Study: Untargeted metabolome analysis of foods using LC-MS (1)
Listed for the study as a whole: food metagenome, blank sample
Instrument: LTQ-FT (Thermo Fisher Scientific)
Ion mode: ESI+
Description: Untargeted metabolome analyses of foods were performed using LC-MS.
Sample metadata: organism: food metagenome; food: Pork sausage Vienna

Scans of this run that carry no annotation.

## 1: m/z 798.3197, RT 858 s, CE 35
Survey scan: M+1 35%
[774.8272,5]
[712.1682,5]
[691.2935,6]
[666.8865,4]
[649.8812,29]
[648.8931,13]
[527.2540,4]
[487.9205,22]
[486.8622,73]
[438.9320,5]
[385.1503,4]
[325.9691,38]
[324.9459,100]
[289.0424,7]

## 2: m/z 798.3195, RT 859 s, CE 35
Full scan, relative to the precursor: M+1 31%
[780.2098,2]
[666.7333,6]
[648.8386,8]
[612.9540,2]
[504.9324,3]
[504.2596,3]
[486.7876,58]
[469.2568,1]
[384.8024,1]
[342.8913,2]
[325.0168,100]
[289.1770,7]
[270.9767,5]

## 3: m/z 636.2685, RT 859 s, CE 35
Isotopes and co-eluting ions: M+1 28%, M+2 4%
[618.2214,6]
[600.4482,1]
[538.2750,1]
[507.2276,1]
[504.5550,1]
[486.7897,12]
[474.0677,3]
[456.4734,2]
[342.7616,3]
[324.9275,100]
[288.9133,10]
[270.9371,6]

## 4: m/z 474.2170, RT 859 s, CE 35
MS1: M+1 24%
[464.9728,18]
[456.2001,90]
[435.7587,11]
[348.7363,9]
[345.0202,9]
[341.3020,9]
[327.0621,7]
[324.8879,73]
[311.8721,100]
[294.0404,88]
[289.0570,41]
[242.9411,7]
[162.9081,8]
[144.9735,9]

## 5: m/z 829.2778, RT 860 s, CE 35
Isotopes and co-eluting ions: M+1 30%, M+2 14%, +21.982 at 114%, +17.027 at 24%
[811.6984,93]
[811.0873,23]
[793.0876,67]
[736.2318,69]
[731.5895,28]
[698.5533,49]
[691.5358,40]
[689.5927,93]
[652.3489,100]
[648.9754,35]
[596.4719,34]
[527.4006,59]
[486.1967,56]
[441.2810,24]

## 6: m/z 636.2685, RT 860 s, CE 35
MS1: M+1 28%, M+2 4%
[619.1442,19]
[506.2484,3]
[503.2709,5]
[487.7256,19]
[475.1902,5]
[344.0521,5]
[343.1288,6]
[326.0234,100]
[324.9596,75]
[307.0947,4]
[289.8624,15]
[288.8220,11]
[271.9686,5]
[271.1245,8]

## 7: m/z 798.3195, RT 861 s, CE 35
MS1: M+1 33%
[666.7318,9]
[648.9216,8]
[504.5927,3]
[486.8553,66]
[485.8143,3]
[433.3135,2]
[342.6706,1]
[324.9215,100]
[288.8015,7]
[270.9738,8]

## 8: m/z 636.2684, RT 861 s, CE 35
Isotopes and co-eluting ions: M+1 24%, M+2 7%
[618.1608,9]
[600.1683,2]
[507.1529,3]
[505.0845,2]
[486.9028,17]
[486.2861,5]
[474.1201,3]
[342.8273,2]
[324.9121,100]
[306.7816,1]
[288.8993,14]
[271.0670,10]
[241.1292,1]

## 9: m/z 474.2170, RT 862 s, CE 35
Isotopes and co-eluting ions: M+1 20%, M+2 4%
[458.8839,6]
[455.9082,44]
[414.1173,5]
[361.1712,4]
[343.0349,10]
[342.1611,4]
[327.2584,3]
[325.0532,47]
[311.8064,100]
[293.8932,46]
[288.8625,28]
[258.9570,4]
[162.9740,4]
[144.8553,5]

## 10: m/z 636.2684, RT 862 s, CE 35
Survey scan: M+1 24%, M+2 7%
[619.2289,11]
[618.4044,7]
[600.9775,4]
[527.3752,4]
[517.1367,4]
[504.8455,7]
[487.8447,9]
[486.8843,11]
[325.9805,41]
[325.0468,100]
[289.9004,6]
[288.9291,5]
[271.9632,4]
[270.8090,6]

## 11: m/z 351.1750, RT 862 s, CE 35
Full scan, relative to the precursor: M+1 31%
[341.8658,3]
[333.7948,2]
[333.1365,4]
[315.0356,4]
[305.1484,1]
[291.2288,1]
[276.0544,3]
[274.9367,1]
[272.8489,1]
[260.9949,2]
[249.0785,3]
[219.9505,100]
[201.8763,1]
[131.9015,3]

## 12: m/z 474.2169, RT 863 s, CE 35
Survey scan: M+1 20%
[456.1605,53]
[455.5166,12]
[438.0294,10]
[401.9261,8]
[345.2131,13]
[342.8757,19]
[325.2040,18]
[311.9090,100]
[307.1321,10]
[294.3347,16]
[293.7095,52]
[288.9671,28]
[271.0938,11]
[258.8632,14]

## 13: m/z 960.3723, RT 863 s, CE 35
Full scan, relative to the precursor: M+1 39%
[849.0322,6]
[840.1739,26]
[828.8499,30]
[825.9286,25]
[812.9479,18]
[811.0547,47]
[666.9127,30]
[655.3763,16]
[648.8842,46]
[617.9547,16]
[487.0407,100]
[486.3364,70]
[325.0099,71]
[288.9590,13]

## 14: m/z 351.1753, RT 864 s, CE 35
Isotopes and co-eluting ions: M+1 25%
[342.1240,2]
[334.3830,2]
[333.2383,8]
[315.2507,2]
[291.2198,2]
[278.9657,2]
[276.1242,3]
[272.9821,2]
[261.7946,1]
[260.9046,4]
[221.8521,2]
[220.1086,100]
[217.1656,2]
[131.9818,5]

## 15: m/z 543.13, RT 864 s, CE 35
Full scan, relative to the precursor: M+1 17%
[524.8806,11]
[506.9606,100]
[489.2408,23]
[483.2191,15]
[446.8169,24]
[422.9269,33]
[414.0085,10]
[410.8192,13]
[396.7291,10]
[381.3484,35]
[365.1419,28]
[336.9308,10]
[319.1367,10]
[277.0142,13]

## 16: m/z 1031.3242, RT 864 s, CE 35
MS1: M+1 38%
[967.4725,76]
[926.1292,15]
[923.9811,15]
[883.6139,52]
[869.3933,56]
[857.2316,15]
[831.7910,35]
[811.7372,45]
[796.2643,100]
[693.0964,26]
[689.1755,33]

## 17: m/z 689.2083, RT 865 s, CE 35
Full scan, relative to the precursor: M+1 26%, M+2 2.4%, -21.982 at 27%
[671.9616,1]
[671.2259,5]
[630.3294,3]
[629.3467,29]
[569.2324,1]
[528.3648,6]
[527.2452,100]
[510.2245,1]
[509.2221,41]
[467.3513,3]
[366.2333,2]
[365.2509,39]
[347.1532,21]
[305.2206,1]

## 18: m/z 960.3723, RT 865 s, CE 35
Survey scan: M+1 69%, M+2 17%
[942.0356,6]
[938.9135,14]
[828.9506,8]
[811.2026,12]
[648.9736,40]
[617.9183,9]
[541.9017,5]
[501.4702,5]
[486.9201,100]
[486.2674,7]
[455.1682,9]
[403.0888,5]
[325.0089,58]
[271.1790,4]

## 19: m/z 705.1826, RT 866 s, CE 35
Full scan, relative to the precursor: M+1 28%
[686.6446,13]
[669.0615,100]
[661.3519,10]
[645.1293,42]
[641.1931,19]
[613.2445,16]
[608.1309,11]
[559.0839,30]
[557.9225,17]
[543.2186,36]
[529.0602,10]
[527.4357,19]
[518.3223,11]
[498.7425,13]

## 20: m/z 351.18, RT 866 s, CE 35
[341.8831,4]
[333.9480,3]
[333.1788,8]
[315.1577,3]
[289.1347,2]
[278.9707,2]
[275.0757,3]
[253.2759,5]
[222.1961,2]
[219.9846,100]
[131.8638,3]

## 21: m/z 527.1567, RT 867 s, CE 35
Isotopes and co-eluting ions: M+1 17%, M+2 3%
[509.1865,17]
[468.3564,3]
[467.2378,41]
[407.2293,3]
[366.1920,4]
[365.1367,100]
[348.1740,3]
[347.1899,59]
[305.1657,3]
[203.1349,2]

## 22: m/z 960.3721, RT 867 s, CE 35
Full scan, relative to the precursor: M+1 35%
[924.0583,6]
[918.8879,7]
[869.8130,6]
[828.9852,14]
[810.9700,6]
[673.9683,7]
[667.1021,9]
[648.3023,26]
[612.7117,10]
[520.2518,11]
[486.5953,100]
[455.3075,8]
[325.0481,62]
[288.9215,9]

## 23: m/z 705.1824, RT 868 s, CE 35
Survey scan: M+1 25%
[688.2370,10]
[669.2021,100]
[606.7999,12]
[573.9785,11]
[558.7499,25]
[546.6941,7]
[543.2635,45]
[531.2046,7]
[529.2154,10]
[527.1206,12]
[525.5045,9]
[512.9106,8]
[458.2561,15]
[395.0915,18]

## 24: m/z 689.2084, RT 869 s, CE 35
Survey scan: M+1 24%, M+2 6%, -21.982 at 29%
[671.4477,5]
[630.2886,2]
[629.3846,22]
[528.3524,12]
[527.2234,100]
[510.3193,4]
[509.2969,40]
[467.1895,3]
[366.1772,2]
[365.2747,38]
[347.1871,20]
[305.1041,1]

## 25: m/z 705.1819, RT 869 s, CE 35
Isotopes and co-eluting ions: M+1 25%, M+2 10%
[688.1135,21]
[687.1013,37]
[669.0911,89]
[647.2300,9]
[645.1716,37]
[639.3054,16]
[607.1078,38]
[585.1540,32]
[573.5608,45]
[558.7863,43]
[543.2670,100]
[527.2372,29]
[452.9193,9]
[442.3573,14]

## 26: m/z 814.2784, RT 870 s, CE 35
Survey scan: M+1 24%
[738.4883,4]
[716.0065,11]
[691.7316,3]
[689.9915,5]
[689.2952,32]
[648.7445,10]
[574.2418,5]
[505.3304,5]
[486.8348,80]
[476.9347,4]
[464.2344,3]
[325.0063,100]
[288.9627,11]
[271.0922,14]

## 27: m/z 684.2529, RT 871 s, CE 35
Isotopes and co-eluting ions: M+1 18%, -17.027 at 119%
[666.9662,77]
[665.9938,83]
[648.4424,49]
[647.7944,39]
[612.0960,29]
[586.0585,65]
[575.2319,60]
[555.0973,21]
[554.3906,37]
[528.2556,100]
[527.2545,44]
[516.0053,22]
[486.9814,63]
[325.2090,32]

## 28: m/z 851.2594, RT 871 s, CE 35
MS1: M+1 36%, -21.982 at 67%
[833.3795,12]
[792.3382,28]
[791.3433,97]
[731.3267,10]
[690.3257,38]
[689.3527,100]
[672.3001,21]
[671.2836,64]
[629.2973,14]
[528.3467,16]
[527.2498,57]
[510.2443,11]
[509.2797,49]
[347.1208,13]

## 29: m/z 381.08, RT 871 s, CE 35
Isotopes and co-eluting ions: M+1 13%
[363.3431,9]
[344.9249,10]
[343.1293,5]
[337.2672,3]
[323.3696,5]
[320.9078,10]
[319.2856,4]
[278.8530,3]
[260.9648,5]
[251.1113,6]
[249.9705,8]
[249.1290,100]
[233.9044,3]
[219.1245,17]

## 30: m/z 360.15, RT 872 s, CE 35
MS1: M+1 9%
[342.8853,11]
[342.0698,7]
[324.9306,100]
[288.9053,5]
[162.7986,2]
